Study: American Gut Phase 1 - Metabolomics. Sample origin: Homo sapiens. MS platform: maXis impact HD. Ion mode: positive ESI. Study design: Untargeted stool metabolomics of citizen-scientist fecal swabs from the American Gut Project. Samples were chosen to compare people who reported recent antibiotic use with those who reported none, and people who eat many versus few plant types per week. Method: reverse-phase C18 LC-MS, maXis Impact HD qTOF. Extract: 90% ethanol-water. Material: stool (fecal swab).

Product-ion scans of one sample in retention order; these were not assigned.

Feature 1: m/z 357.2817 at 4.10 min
109.1023  19 / 121.0719  9 / 121.1027  20 / 133.1077  12 / 135.1151  11 / 145.1008  11 / 147.0827  15 / 147.1129  17 / 175.1123  8 / 177.1638  14 / 195.1393  15 / 201.1639  19 / 221.1572  19 / 243.2103  10 / 339.1963  12 / 339.2666  10 / 355.2501  12 / 357.2782  100

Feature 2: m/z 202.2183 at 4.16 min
85.0995  4 / 141.0927  3 / 151.9706  3 / 156.9812  3 / 178.9735  2 / 183.9610  3 / 184.2090  3 / 202.2175  100

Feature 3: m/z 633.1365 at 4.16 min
87.0453  14 / 89.0606  52 / 102.0685  27 / 124.0816  19 / 133.0860  100 / 134.0877  13 / 155.0997  23 / 168.1104  17 / 177.1127  79 / 190.1243  14 / 199.1308  33 / 221.1377  33 / 232.1328  22 / 243.1534  28 / 265.1662  15 / 294.8613  14 / 630.4059  17 / 631.3221  14

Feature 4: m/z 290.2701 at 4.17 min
83.0853  4 / 84.9379  4 / 88.0776  6 / 95.0575  6 / 135.0799  10 / 137.0926  5 / 142.1552  5 / 147.0783  4 / 152.1192  12 / 200.0975  4 / 219.1016  4 / 228.2297  41 / 230.0636  6 / 231.0778  4 / 272.1353  5 / 274.2192  4 / 275.1303  6 / 290.2707  100

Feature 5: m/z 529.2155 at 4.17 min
87.0457  36 / 89.0591  41 / 102.0678  19 / 124.0827  38 / 133.0875  87 / 155.0994  19 / 166.0924  18 / 177.1135  60 / 210.1164  19 / 221.1321  18 / 249.1258  15 / 254.1468  17 / 272.1456  17 / 413.2445  21 / 477.2168  100 / 478.2169  22 / 505.2104  54 / 529.2134  25

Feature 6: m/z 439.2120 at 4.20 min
115.8884  10 / 165.0714  10 / 170.1077  11 / 171.0689  10 / 175.0771  10 / 177.1289  10 / 185.0957  10 / 197.1000  12 / 211.1142  10 / 213.1662  10 / 219.1431  10 / 229.1092  14 / 351.1869  12 / 388.2591  10 / 396.1852  13 / 434.8715  10 / 437.2320  16 / 439.2137  100

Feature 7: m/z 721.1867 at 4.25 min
87.0445  14 / 89.0616  30 / 90.0617  13 / 124.0831  25 / 133.0852  100 / 148.0327  18 / 157.0827  15 / 166.0914  19 / 177.1109  50 / 199.1323  63 / 221.1470  30 / 243.1554  23 / 265.1580  20 / 353.2215  15 / 357.2771  13 / 514.3013  14 / 621.4177  13 / 685.0388  14

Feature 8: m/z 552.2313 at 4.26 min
89.0580  11 / 102.0698  16 / 133.0855  13 / 177.1137  26 / 299.1756  16 / 300.1836  29 / 413.2367  54 / 414.2436  12 / 431.2471  31 / 493.1956  20 / 511.2051  29 / 512.2040  11 / 529.2142  100 / 530.2197  33 / 531.2161  14 / 547.2223  28 / 549.3444  37 / 550.3499  21

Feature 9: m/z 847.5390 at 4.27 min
135.1163  3 / 147.1155  6 / 167.1118  3 / 189.1622  5 / 193.1231  3 / 199.1500  5 / 203.1813  3 / 215.1797  3 / 249.1913  4 / 263.2021  6 / 311.2726  6 / 326.2291  3 / 339.2759  3 / 357.2796  100 / 358.2843  20 / 359.2837  4 / 375.2896  11 / 753.7829  3

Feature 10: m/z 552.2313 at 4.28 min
89.0623  10 / 133.0881  16 / 299.1759  17 / 300.1826  15 / 395.2285  20 / 413.2354  68 / 431.2443  18 / 432.2495  12 / 449.2613  11 / 511.2035  26 / 512.2091  11 / 529.2154  100 / 530.2194  25 / 531.2179  17 / 547.2228  27 / 548.2331  14 / 549.3533  17 / 550.3486  11

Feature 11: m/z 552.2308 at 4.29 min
80.0543  10 / 89.0600  20 / 133.0887  25 / 232.1273  12 / 299.1800  12 / 395.2261  19 / 413.2360  53 / 425.2680  12 / 431.2514  29 / 449.2608  12 / 493.1894  22 / 511.2068  31 / 512.2048  13 / 529.2155  100 / 530.2207  45 / 547.2211  37 / 548.2254  16 / 549.3559  9

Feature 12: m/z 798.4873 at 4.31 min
87.0421  15 / 89.0614  96 / 124.0828  17 / 131.0711  16 / 133.0870  100 / 134.0914  19 / 146.0936  16 / 177.0867  14 / 177.1125  29 / 199.1310  21 / 203.1299  12 / 212.1348  13 / 221.1383  27 / 257.2291  12 / 358.2836  14 / 443.0937  12 / 795.0114  17 / 796.5019  15

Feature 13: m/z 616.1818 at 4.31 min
80.0549  18 / 87.0462  27 / 89.0611  88 / 102.0648  20 / 124.0826  30 / 133.0881  100 / 134.0906  22 / 144.0739  30 / 146.0954  53 / 155.1013  21 / 166.0928  29 / 177.1147  71 / 199.1242  19 / 221.1394  26 / 232.1279  23 / 283.1860  20 / 298.1768  23 / 309.1910  19

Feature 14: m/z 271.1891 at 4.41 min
93.9772  10 / 107.0464  5 / 159.0228  5 / 167.0370  6 / 189.0911  6 / 193.1642  6 / 195.0116  5 / 201.0806  7 / 205.0714  8 / 207.1345  7 / 212.1000  9 / 212.1923  7 / 235.0870  9 / 237.1018  5 / 245.1656  5 / 247.0745  8 / 252.1818  7 / 271.1883  100

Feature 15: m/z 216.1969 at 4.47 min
88.9481  5 / 120.0461  12 / 120.9845  7 / 132.8843  6 / 156.1794  9 / 161.0581  8 / 166.0627  7 / 174.1867  100 / 175.1888  9 / 192.0190  12 / 194.0036  7 / 216.1978  58

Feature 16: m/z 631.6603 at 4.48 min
80.0539  29 / 87.0458  30 / 89.0591  35 / 107.0690  12 / 124.0814  44 / 131.0697  22 / 133.0679  13 / 133.0872  100 / 146.0925  30 / 166.0892  12 / 175.0952  18 / 177.1127  23 / 199.1266  27 / 210.1192  27 / 221.1398  14 / 243.1455  11 / 276.1521  13 / 629.3453  11

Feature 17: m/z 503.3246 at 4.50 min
124.0819  70 / 133.0880  97 / 147.0289  56 / 187.1479  100 / 203.0934  72 / 219.1188  53 / 248.1763  67 / 281.1124  58 / 282.0094  62 / 317.0417  55 / 340.7616  64 / 436.2690  58 / 467.2885  56 / 468.4390  66 / 484.3025  59 / 485.3751  62 / 500.2886  69 / 501.2304  56

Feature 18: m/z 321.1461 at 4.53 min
110.1080  8 / 155.1065  10 / 173.0777  10 / 194.0589  9 / 220.2235  12 / 224.0079  11 / 237.0378  10 / 238.9142  9 / 252.1594  10 / 253.0594  9 / 259.0691  10 / 263.1321  9 / 274.1876  9 / 279.1492  9 / 301.1063  10 / 309.2223  10 / 319.1123  11 / 321.1476  100

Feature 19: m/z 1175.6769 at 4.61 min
367.2283  12 / 368.2323  5 / 385.2369  11 / 386.2411  4 / 407.2198  100 / 408.2233  25 / 409.2280  4 / 599.3299  3 / 769.4738  4 / 770.4681  3 / 791.4491  36 / 792.4517  17 / 793.4534  4 / 807.4172  6 / 808.4219  4

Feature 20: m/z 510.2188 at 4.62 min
89.0592  7 / 169.0917  5 / 281.1065  5 / 387.1683  5 / 405.1765  14 / 413.1972  8 / 423.1869  31 / 424.1977  5 / 441.1971  49 / 442.2010  14 / 443.2082  5 / 459.2082  100 / 460.2128  20 / 461.2031  5 / 487.2005  55 / 488.2104  17 / 489.2100  6 / 505.2085  7

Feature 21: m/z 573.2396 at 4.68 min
89.0606  30 / 109.0325  12 / 117.0696  30 / 128.0565  11 / 155.1007  14 / 170.1047  12 / 189.1178  13 / 199.1277  17 / 282.2311  15 / 292.0765  23 / 308.1467  55 / 309.1565  15 / 355.2679  13 / 405.1432  12 / 438.2104  50 / 571.2599  13 / 571.3634  13 / 573.2429  100

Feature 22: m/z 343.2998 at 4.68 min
97.0665  6 / 135.0810  6 / 136.0090  6 / 147.0647  6 / 195.0090  6 / 213.0173  6 / 229.0647  6 / 240.2324  100 / 241.1373  6 / 241.1944  7 / 241.2328  16 / 242.2453  9 / 263.1403  6 / 319.0390  8 / 341.1354  6 / 341.1893  21 / 341.2705  10 / 343.2986  7

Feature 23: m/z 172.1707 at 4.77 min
88.0737  15 / 130.0080  7 / 148.0172  6 / 150.0155  8 / 165.0319  5 / 169.0653  6 / 172.1722  100

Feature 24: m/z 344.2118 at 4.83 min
101.8884  5 / 137.9620  7 / 159.0680  5 / 160.0656  5 / 165.1277  6 / 170.0587  9 / 183.9759  6 / 185.1192  6 / 189.0656  6 / 195.0987  6 / 202.0892  6 / 220.0853  5 / 253.1793  5 / 275.9230  6 / 285.1923  8 / 307.2366  6 / 307.8576  5 / 344.2152  100

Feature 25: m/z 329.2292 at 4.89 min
84.0797  6 / 89.0610  9 / 98.9852  12 / 123.0789  9 / 124.0866  7 / 133.1063  6 / 145.1065  9 / 146.1214  9 / 159.0362  7 / 195.8997  8 / 243.1289  7 / 252.0097  8 / 267.2005  8 / 270.2404  8 / 275.1902  7 / 295.0777  8 / 311.2137  7 / 329.2340  100

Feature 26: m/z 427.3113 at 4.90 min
121.0667  3 / 133.0829  3 / 171.1388  100 / 172.1406  13 / 187.1104  2 / 216.1186  2 / 234.0005  2 / 283.1846  2 / 407.3307  4 / 408.2319  2 / 409.2847  20 / 410.2806  9 / 425.2904  3 / 427.3058  4

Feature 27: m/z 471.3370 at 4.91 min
133.0863  4 / 147.1192  2 / 171.1387  100 / 172.1438  10 / 453.3059  18 / 454.3062  3 / 469.2180  6 / 471.3431  3

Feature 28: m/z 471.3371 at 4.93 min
89.0604  2 / 133.0864  4 / 171.1387  100 / 172.1439  13 / 177.1110  3 / 453.3058  18 / 454.3090  6 / 469.1998  4 / 471.3385  5

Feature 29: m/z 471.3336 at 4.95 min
89.0596  5 / 159.1144  3 / 171.1391  100 / 172.1430  5 / 173.1471  2 / 177.1146  5 / 179.1058  3 / 225.0046  3 / 303.2154  3 / 347.2443  3 / 401.1849  2 / 409.1854  2 / 421.1646  3 / 447.1641  3 / 449.1503  3 / 453.3082  18 / 454.3127  7 / 469.2052  2

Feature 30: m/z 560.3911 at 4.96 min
89.0597  5 / 133.0852  6 / 171.1385  100 / 172.1423  9 / 541.3596  24 / 542.3605  6 / 558.3854  38 / 560.3945  3

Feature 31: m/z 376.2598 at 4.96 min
91.0215  8 / 91.0576  8 / 118.0757  6 / 179.1402  18 / 195.1675  8 / 209.1314  11 / 210.1308  9 / 222.9723  8 / 239.1650  7 / 258.9935  10 / 277.0063  7 / 297.0580  8 / 297.1562  10 / 302.1642  8 / 303.2048  8 / 373.1364  10 / 374.4629  9 / 376.2606  100

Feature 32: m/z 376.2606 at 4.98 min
113.0966  5 / 125.0730  12 / 135.0827  6 / 159.1151  6 / 177.1346  6 / 179.1435  8 / 191.1191  5 / 195.1395  6 / 209.1372  8 / 251.1410  5 / 258.9893  6 / 260.0848  6 / 261.0054  6 / 292.2022  8 / 302.1853  12 / 323.1398  6 / 374.2267  6 / 376.2606  100

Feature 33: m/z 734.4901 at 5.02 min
89.0607  19 / 133.0886  15 / 171.1079  4 / 171.1392  100 / 172.1443  8 / 177.1157  6 / 178.1109  5 / 189.1733  3 / 199.1262  3 / 343.1325  16 / 349.1142  4 / 383.7495  3 / 450.2902  5 / 717.4590  12 / 718.4767  5 / 732.3366  4 / 732.4711  4 / 734.4860  76

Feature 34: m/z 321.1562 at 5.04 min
81.0703  32 / 123.1180  100 / 124.1202  15 / 179.1397  5 / 183.1380  15 / 227.1962  4 / 243.1601  51 / 244.1611  11 / 256.2583  7 / 257.2734  6 / 261.1250  9 / 263.1658  10 / 295.1723  5 / 302.2227  6 / 304.2469  4 / 309.8335  6 / 319.2000  5 / 319.2885  4

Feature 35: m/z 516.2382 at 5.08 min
238.1027  33 / 239.1090  7 / 250.1038  7 / 264.0788  6 / 280.1490  9 / 306.1318  11 / 320.1460  16 / 338.1563  100 / 339.1553  12 / 380.2026  100 / 381.2078  20 / 382.2178  7 / 391.1609  6 / 406.1810  42 / 407.1820  15 / 499.3001  7 / 514.3551  7 / 516.2348  45

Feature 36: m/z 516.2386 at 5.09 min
237.0972  4 / 238.1013  27 / 239.1066  5 / 250.1034  10 / 261.1027  5 / 264.0825  4 / 264.1174  6 / 276.1150  8 / 306.1262  9 / 320.1459  15 / 321.1523  5 / 338.1570  44 / 339.1544  9 / 380.2029  100 / 381.2091  26 / 406.1840  29 / 407.1887  14 / 516.2390  34

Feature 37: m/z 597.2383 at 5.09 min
89.0597  9 / 117.0875  8 / 175.1326  4 / 280.1464  5 / 299.1669  11 / 323.2569  5 / 337.2801  5 / 409.1507  4 / 427.1029  5 / 485.2199  5 / 488.1887  16 / 497.3028  6 / 517.2234  5 / 559.2109  9 / 576.2590  4 / 579.2505  10 / 595.2778  8 / 597.2422  100

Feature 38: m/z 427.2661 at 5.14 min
85.1035  5 / 117.0899  5 / 123.1167  7 / 135.0844  5 / 136.9293  4 / 149.1344  8 / 254.2448  13 / 285.2443  100 / 286.2451  25 / 287.2513  16 / 343.1285  6 / 377.8733  5 / 379.2161  4 / 380.1426  7 / 389.2642  7 / 391.1353  5 / 409.1662  5 / 425.2025  8

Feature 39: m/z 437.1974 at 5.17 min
147.1201  8 / 151.0387  5 / 158.0249  5 / 195.0339  5 / 277.0071  7 / 357.3530  5 / 391.1436  5 / 405.1611  9 / 406.1718  7 / 407.1285  7 / 407.1722  6 / 409.1608  6 / 412.1224  9 / 414.1656  11 / 417.3077  13 / 423.1664  8 / 435.3268  8 / 437.1949  100

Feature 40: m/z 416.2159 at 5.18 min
107.0829  3 / 111.0471  4 / 119.0864  100 / 120.0898  14 / 129.0541  5 / 133.0662  4 / 133.0945  2 / 135.0784  6 / 136.0840  5 / 147.0665  3 / 203.1754  2 / 221.1569  2 / 264.1921  3 / 295.1158  2 / 391.1484  8 / 414.1960  3 / 416.2119  5

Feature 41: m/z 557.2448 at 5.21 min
224.0857  16 / 250.1034  47 / 276.1152  24 / 279.1259  13 / 292.1566  28 / 294.1282  35 / 299.2560  32 / 306.1321  14 / 308.1486  25 / 309.1470  18 / 436.1993  21 / 438.2035  17 / 440.2221  100 / 441.2192  13 / 467.2367  13 / 555.2339  18 / 555.2736  14 / 557.2443  44

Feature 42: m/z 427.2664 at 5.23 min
198.0510  2 / 211.2036  2 / 216.0651  4 / 254.2493  14 / 255.2514  5 / 285.2432  100 / 286.2478  18 / 287.2465  2 / 365.2047  5 / 366.2151  3 / 383.1579  2 / 405.1709  2 / 408.2499  12 / 409.2573  4 / 427.2629  9

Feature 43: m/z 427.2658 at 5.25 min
109.1005  2 / 155.0082  3 / 198.0525  3 / 211.2069  3 / 216.0693  3 / 254.2495  8 / 255.2507  2 / 285.2445  100 / 286.2482  15 / 287.2503  2 / 365.2075  7 / 408.2502  17 / 409.2598  7 / 427.2634  13

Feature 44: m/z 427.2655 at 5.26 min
147.1196  3 / 155.0120  3 / 181.1298  3 / 216.0627  4 / 254.2492  12 / 285.2441  100 / 286.2459  28 / 287.2479  4 / 326.2672  2 / 365.2123  6 / 366.2079  3 / 380.1446  3 / 408.2477  15 / 409.2543  5 / 421.7208  2 / 425.2050  3 / 425.2537  4 / 427.2711  13

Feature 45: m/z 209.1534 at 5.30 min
81.0692  11 / 148.1258  6 / 150.0694  11 / 159.0332  6 / 166.0988  5 / 167.0239  11 / 179.1012  7 / 194.1306  7 / 209.1559  100

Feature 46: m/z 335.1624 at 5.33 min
116.0028  7 / 126.9457  10 / 135.1172  9 / 143.0857  10 / 144.0770  7 / 179.1815  6 / 197.0302  8 / 197.1507  6 / 234.1501  8 / 257.2190  9 / 277.1461  7 / 280.2370  6 / 289.0126  6 / 301.1939  13 / 315.2890  7 / 333.1085  10 / 333.2160  8 / 335.1603  100

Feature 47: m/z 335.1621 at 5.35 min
81.0671  10 / 110.1075  8 / 136.1234  10 / 141.0178  7 / 145.0658  5 / 161.1317  8 / 168.0713  12 / 188.1110  16 / 193.1142  7 / 227.2042  9 / 230.1424  5 / 277.1509  8 / 290.7907  9 / 295.1195  7 / 324.0643  10 / 327.1558  12 / 335.1654  100

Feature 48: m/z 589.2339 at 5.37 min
110.0576  6 / 116.0647  6 / 133.0843  9 / 183.8620  6 / 214.0848  11 / 236.1008  5 / 265.8340  6 / 279.8130  6 / 292.1139  11 / 294.1257  5 / 323.1441  12 / 336.1420  7 / 443.1872  6 / 454.2011  8 / 459.1793  7 / 480.1744  9 / 584.8925  6 / 589.2372  100

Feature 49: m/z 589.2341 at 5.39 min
89.0598  20 / 124.0834  7 / 137.0977  11 / 161.0778  8 / 185.0806  13 / 212.1353  8 / 214.0691  8 / 322.1306  16 / 323.1353  8 / 329.1543  10 / 459.1710  9 / 480.6725  8 / 498.2167  7 / 571.2443  7 / 573.3063  7 / 581.3356  7 / 587.3610  11 / 589.2369  100

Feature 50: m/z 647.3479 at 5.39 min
87.0441  9 / 89.0584  8 / 115.0557  9 / 185.1352  10 / 317.0735  8 / 333.2790  8 / 335.1648  100 / 336.1573  12 / 337.1699  15 / 353.1816  22 / 357.1406  10 / 393.2425  8 / 527.5692  11 / 543.9776  8 / 571.2736  17 / 644.0164  14 / 645.2784  9 / 645.4291  22

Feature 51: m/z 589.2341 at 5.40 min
123.0282  14 / 133.0869  18 / 147.1199  8 / 177.1117  11 / 185.0819  16 / 213.0721  11 / 214.0872  8 / 278.1402  12 / 296.1441  11 / 389.1775  11 / 432.1734  12 / 459.1667  16 / 480.1795  9 / 538.5701  8 / 563.3163  12 / 579.8647  8 / 587.3461  8 / 589.2330  100

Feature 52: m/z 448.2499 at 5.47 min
129.0685  10 / 151.0770  13 / 179.1088  10 / 217.1193  9 / 277.0078  11 / 365.1530  15 / 401.1672  20 / 402.2404  9 / 416.9703  9 / 419.1807  44 / 421.1784  10 / 423.1801  10 / 426.1288  12 / 431.3276  26 / 437.1947  41 / 442.1908  18 / 444.1579  15 / 448.2537  100

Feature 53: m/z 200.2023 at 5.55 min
83.0512  2 / 88.0719  1 / 95.0875  1 / 102.0931  6 / 112.0824  2 / 118.0820  2 / 119.0854  2 / 130.1250  2 / 130.1622  2 / 135.9431  2 / 158.9628  1 / 179.0763  2 / 181.1525  1 / 183.0638  1 / 197.0883  1 / 200.2016  100

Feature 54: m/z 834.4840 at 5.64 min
199.1703  4 / 719.5007  3 / 732.5396  3 / 733.5477  4 / 734.5590  2 / 737.5017  100 / 738.5062  41 / 739.5089  12 / 759.5438  2

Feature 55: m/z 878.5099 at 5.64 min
177.1109  3 / 199.1757  3 / 313.2724  3 / 339.2919  16 / 340.2906  4 / 353.2475  4 / 371.2625  7 / 372.2641  3 / 493.2964  9 / 507.2674  11 / 508.2805  3 / 511.3051  4 / 777.5852  4 / 778.5873  3 / 781.5280  100 / 782.5353  41 / 783.5326  13 / 797.5028  4

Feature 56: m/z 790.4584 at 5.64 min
121.0659  3 / 133.0865  2 / 199.1697  3 / 371.2561  4 / 689.5280  4 / 693.4756  100 / 694.4810  35 / 695.4832  11 / 715.5183  2

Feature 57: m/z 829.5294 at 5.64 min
89.0592  6 / 121.0643  3 / 133.0877  8 / 171.1510  3 / 177.1124  9 / 199.1709  3 / 371.2560  9 / 500.2700  3 / 732.4687  4 / 732.5438  48 / 733.5512  27 / 734.5546  5 / 735.4752  3 / 737.5013  100 / 738.5074  17 / 825.3646  3 / 825.5435  3 / 827.3992  4

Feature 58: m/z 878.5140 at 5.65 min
121.0636  3 / 133.0862  5 / 339.2934  5 / 371.2662  6 / 493.2886  5 / 507.2709  5 / 511.3034  3 / 763.5172  3 / 776.5778  2 / 777.5818  9 / 778.5742  5 / 781.5278  100 / 782.5278  38 / 783.5327  9 / 784.5375  3 / 803.5784  3 / 861.4710  2 / 862.4938  2

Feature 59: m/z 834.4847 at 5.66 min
133.0866  4 / 371.2600  4 / 466.2932  2 / 719.4880  3 / 732.5516  2 / 733.5577  3 / 734.5543  3 / 737.5029  100 / 738.5052  39 / 739.5093  9 / 740.5103  2 / 759.5506  2

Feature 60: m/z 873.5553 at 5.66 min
89.0608  6 / 131.0692  3 / 133.0888  9 / 135.0792  3 / 177.1114  6 / 233.0735  3 / 277.1007  3 / 353.2477  3 / 491.3132  3 / 759.5586  3 / 776.5702  35 / 777.5729  20 / 778.5808  9 / 781.4565  4 / 781.5276  100 / 782.5333  13 / 856.5283  2 / 870.5063  3

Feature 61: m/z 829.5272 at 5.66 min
89.0596  3 / 133.0865  16 / 169.1960  4 / 177.1115  9 / 213.2208  4 / 313.2722  6 / 325.2730  4 / 371.2577  5 / 425.1763  4 / 455.3037  4 / 715.5106  8 / 732.5481  43 / 733.5529  19 / 734.5347  4 / 737.5030  100 / 738.5062  14 / 825.3510  3 / 827.3454  3

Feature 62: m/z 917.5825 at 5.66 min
89.0574  7 / 123.0796  3 / 133.0881  16 / 177.1144  4 / 309.1989  4 / 313.2755  4 / 318.1953  3 / 570.2747  3 / 628.4814  4 / 803.5683  4 / 820.5964  69 / 821.6057  32 / 822.6039  5 / 825.5535  100 / 826.5597  20 / 907.5278  3 / 914.5215  7 / 915.4099  4

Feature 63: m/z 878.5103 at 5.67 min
133.0858  2 / 169.1969  2 / 173.0950  2 / 313.2745  3 / 339.2859  7 / 340.2916  2 / 353.2541  3 / 371.2595  3 / 507.2668  4 / 777.5818  5 / 778.5864  3 / 781.5289  100 / 782.5345  38 / 783.5352  12 / 784.5472  2

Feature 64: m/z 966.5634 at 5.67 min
89.0601  2 / 133.0895  4 / 258.2589  3 / 313.2736  10 / 361.2105  2 / 454.3020  7 / 690.7156  2 / 851.5588  3 / 864.6172  2 / 865.6238  9 / 866.6189  4 / 869.5804  100 / 870.5826  50 / 871.5942  14 / 886.5555  2 / 949.5451  2

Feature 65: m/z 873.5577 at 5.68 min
89.0596  4 / 121.0646  5 / 133.0873  12 / 177.1130  11 / 219.1762  4 / 257.2549  5 / 313.2649  5 / 314.2750  4 / 371.2566  4 / 454.2920  8 / 594.1655  4 / 759.5330  5 / 776.5766  52 / 777.5762  29 / 781.5286  100 / 782.5312  21 / 869.4495  4 / 871.4833  4

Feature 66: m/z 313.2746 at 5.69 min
89.0607  6 / 95.0868  6 / 97.0650  6 / 102.9493  5 / 103.0771  6 / 127.0600  7 / 129.0711  4 / 149.0625  6 / 153.0568  4 / 157.1625  6 / 199.0562  4 / 221.2305  5 / 257.2428  5 / 279.2260  4 / 295.2035  7 / 313.2758  100

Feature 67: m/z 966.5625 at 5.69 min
89.0604  5 / 133.0833  3 / 313.2770  10 / 454.2997  7 / 455.3010  5 / 611.3395  2 / 865.6277  7 / 866.6289  2 / 869.4438  2 / 869.5807  100 / 870.5087  3 / 870.5859  54 / 871.5825  12 / 871.8217  2 / 891.6199  2 / 949.5240  4

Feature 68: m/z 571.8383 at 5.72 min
89.0602  56 / 133.0879  71 / 177.1108  29 / 271.2034  18 / 436.7749  18 / 520.8680  27 / 521.3693  35 / 523.3527  40 / 523.8516  26 / 529.3823  46 / 529.8943  31 / 531.8616  69 / 532.3417  20 / 532.3636  21 / 534.3366  100 / 534.8310  27 / 535.3534  22 / 559.7006  19

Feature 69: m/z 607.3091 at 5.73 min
87.0428  11 / 90.0629  11 / 133.0869  20 / 135.0135  9 / 175.1467  10 / 177.1158  21 / 207.0665  10 / 232.1272  10 / 369.2433  9 / 451.2698  8 / 547.2823  13 / 556.3554  80 / 556.8500  60 / 557.3544  19 / 604.3150  21 / 605.3417  8 / 605.4263  27 / 607.3137  100

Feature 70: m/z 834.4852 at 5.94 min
719.5024  4 / 733.5552  2 / 737.4072  3 / 737.5024  100 / 738.5048  35 / 739.5090  12 / 740.5058  3 / 759.5499  2

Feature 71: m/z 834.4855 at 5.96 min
177.1138  2 / 719.4982  3 / 733.5515  3 / 737.5021  100 / 738.5070  37 / 739.5104  8 / 753.4678  2

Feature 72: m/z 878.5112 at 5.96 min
777.5800  4 / 781.5280  100 / 782.5334  50 / 783.5349  10 / 784.5351  2 / 861.4926  2

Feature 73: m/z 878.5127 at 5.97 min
763.5251  4 / 777.5825  6 / 781.5291  100 / 782.5314  38 / 783.5337  10 / 784.5346  2

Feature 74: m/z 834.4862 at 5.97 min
133.0858  3 / 177.1128  2 / 719.4847  4 / 733.5372  3 / 737.5010  100 / 738.5078  43 / 739.5092  10 / 740.5098  2 / 759.5493  3
